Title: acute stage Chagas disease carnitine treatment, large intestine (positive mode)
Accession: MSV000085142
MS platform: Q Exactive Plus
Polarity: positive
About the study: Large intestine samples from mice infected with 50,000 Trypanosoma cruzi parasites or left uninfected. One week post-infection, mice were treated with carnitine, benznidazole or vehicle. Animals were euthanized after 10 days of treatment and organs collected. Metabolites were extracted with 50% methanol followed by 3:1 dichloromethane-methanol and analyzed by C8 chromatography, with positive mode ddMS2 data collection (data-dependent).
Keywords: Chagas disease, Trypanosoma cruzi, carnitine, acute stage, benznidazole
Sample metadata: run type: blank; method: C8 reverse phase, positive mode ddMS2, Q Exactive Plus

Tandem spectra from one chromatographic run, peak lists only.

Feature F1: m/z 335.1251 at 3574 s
- Main peaks (20-100%): 335.1230
- Other peaks (0-20%): 56.9653, 64.9780, 91.0548, 103.9473, 159.0842, 160.8361, 186.0937, 216.9226, 266.8985, 273.9553

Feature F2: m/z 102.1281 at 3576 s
- Main peaks (20-100%): 56.9655, 70.0131, 79.0183
- Other peaks (0-20%): 58.0656, 60.0814, 61.0079, 70.9569, 72.0814, 74.0968, 84.0815, 88.0234, 102.1279

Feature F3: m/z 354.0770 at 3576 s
- Main peaks (20-100%): 104.9924, 132.9871, 244.0784, 336.0658, 354.0761
- Other peaks (0-20%): 62.9824, 64.9779, 72.0813, 104.0086, 144.0396, 146.0183, 172.0341, 216.0235, 226.0680

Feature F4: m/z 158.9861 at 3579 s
- Main peaks (20-100%): 58.9611, 76.9334, 90.9770, 97.9916, 116.0019, 117.9596
- Other peaks (0-20%): 56.9654, 94.9439, 115.0470, 117.9974, 134.0126, 135.9704, 136.0080, 158.9860

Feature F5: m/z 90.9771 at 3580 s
- Main peaks (20-100%): 69.8804, 73.0847
- Other peaks (0-20%): 56.9655, 65.0389

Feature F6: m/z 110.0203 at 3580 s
- Main peaks (20-100%): 77.9992, 87.0044
- Other peaks (0-20%): 68.0499, 68.9938, 69.0452, 72.9376, 90.9480, 92.0498, 96.0096, 99.0131, 110.0200

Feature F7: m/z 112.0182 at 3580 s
- Main peaks (20-100%): 89.0023, 95.0243, 98.0075
- Other peaks (0-20%): 56.9655, 59.9308, 69.0452, 70.0658, 77.0134, 79.9971, 84.0811, 88.0046, 94.0402, 95.0605, 112.0182

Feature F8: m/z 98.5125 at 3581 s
- Main peaks (20-100%): 56.9655
- Other peaks (0-20%): 54.0344, 55.0185, 55.0548, 56.0501, 57.0454, 58.0293, 58.0658, 70.0657, 71.0608, 81.0451, 81.0702, 82.0291, 82.0657

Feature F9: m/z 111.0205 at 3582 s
- Main peaks (20-100%): 88.0045, 97.0097
- Other peaks (0-20%): 56.9654, 60.0450, 77.0132, 78.9994, 79.0184, 83.0609, 87.0044, 111.0203

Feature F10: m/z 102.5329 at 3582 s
- Main peaks (20-100%): 56.9654, 70.0131, 79.0182
- Other peaks (0-20%): 59.0611, 61.0077, 74.0968, 82.0221, 88.0236

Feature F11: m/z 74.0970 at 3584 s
- Main peaks (20-100%): 56.0501, 74.0969
- Other peaks (0-20%): 57.0342, 57.0454, 57.0705, 70.0657

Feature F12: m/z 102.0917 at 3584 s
- Main peaks (20-100%): 56.9654, 70.0131, 79.0183
- Other peaks (0-20%): 58.0657, 60.0813, 61.0078, 72.0812, 74.0969, 84.0811, 85.0287, 88.0234, 102.0915
